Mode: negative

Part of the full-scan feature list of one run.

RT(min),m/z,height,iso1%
3.25,122.968,7.4e1,-
3.25,514.999,4.3e1,-
3.26,713.227,6.0e1,-
3.26,472.158,5.1e1,-
3.26,594.963,4.1e1,-
3.32,156.892,3.4e1,-
3.32,165.053,2.9e1,-
3.33,156.894,3.4e1,-
3.35,493.101,1.9e3,-
3.35,494.102,1.6e3,-
3.38,449.051,8.3e2,-
3.38,451.049,2.1e2,-
3.38,537.197,1.4e2,-
3.40,620.968,4.7e1,-
3.40,622.969,3.1e1,-
3.42,146.899,2.5e1,-
3.45,158.894,2.6e1,-
3.47,727.237,9.8e1,-
3.47,159.893,4.8e1,-
3.47,565.185,4.7e1,-
3.47,158.891,3.2e1,-
3.47,246.935,2.7e1,-
3.50,533.165,3.9e1,-
3.52,457.007,5.2e1,-
3.52,728.240,4.5e1,-
3.54,811.119,2.4e2,-
3.54,883.083,1.2e2,-
3.54,753.181,7.3e1,-
3.54,791.177,3.1e1,-
3.55,755.198,1.6e3,-
3.55,250.942,2.9e1,-
3.57,609.140,1.4e3,33
3.64,885.259,8.4e2,-
3.64,683.251,4.1e2,-
3.64,521.198,3.5e2,-
3.64,811.135,5.9e1,-
3.64,736.160,4.3e1,-
3.64,158.890,3.1e1,-
3.67,156.892,3.1e1,-
3.69,493.057,5.3e1,-
3.71,771.194,1.1e3,37
3.72,739.201,3.7e4,41
3.72,841.132,7.2e2,44
3.72,883.096,4.1e2,76
3.72,775.186,4.1e2,-
3.72,795.126,3.5e2,36
3.72,802.201,2.3e2,-
3.72,879.099,2.2e2,-
3.72,864.089,1.7e2,-
3.72,866.089,1.5e2,-
3.72,840.133,1.3e2,-
3.72,869.089,1.3e2,-
3.72,861.085,1.2e2,-
3.72,941.036,7.4e1,-
3.72,778.192,6.0e1,-
3.72,756.204,4.2e1,-
3.72,828.102,3.7e1,-
3.72,919.071,2.7e1,-
3.72,988.999,2.6e1,-
3.76,375.140,3.7e1,-
3.79,551.175,2.9e2,-
3.79,159.891,4.0e1,-
3.79,156.893,3.8e1,-
3.79,250.939,2.5e1,-
3.83,156.896,2.9e1,-
3.86,593.145,2.1e3,35
3.86,231.065,6.1e2,-
3.88,477.056,1.7e3,-
3.88,403.122,2.2e2,-
3.88,775.172,1.4e2,-
3.88,505.047,1.3e2,-
3.89,873.155,1.4e3,43
3.89,479.059,1.3e3,-
3.89,509.052,3.3e2,-
3.89,493.056,3.3e2,-
3.89,481.057,2.7e2,-
3.89,661.121,9.8e1,-
3.91,1233.267,7.9e2,55
3.91,530.998,1.4e2,-
3.91,529.998,1.0e2,-
3.93,755.199,2.2e3,-
3.93,389.121,4.6e2,-
3.93,552.177,1.0e2,-
3.96,609.141,3.6e4,33
3.96,1219.294,2.1e4,-
3.96,711.067,8.2e2,29
3.96,608.132,4.1e2,-
3.96,707.109,3.2e2,-
3.96,753.031,3.1e2,-
3.96,1272.211,2.5e2,-
3.96,695.113,2.4e2,-
3.96,752.037,2.2e2,-
3.96,757.037,2.1e2,-
3.96,623.127,2.1e2,-
3.96,737.022,2.1e2,-
3.96,751.037,1.9e2,-
3.96,749.032,1.9e2,-
3.96,734.021,1.6e2,-
3.96,735.025,1.5e2,-
3.96,756.033,1.5e2,-
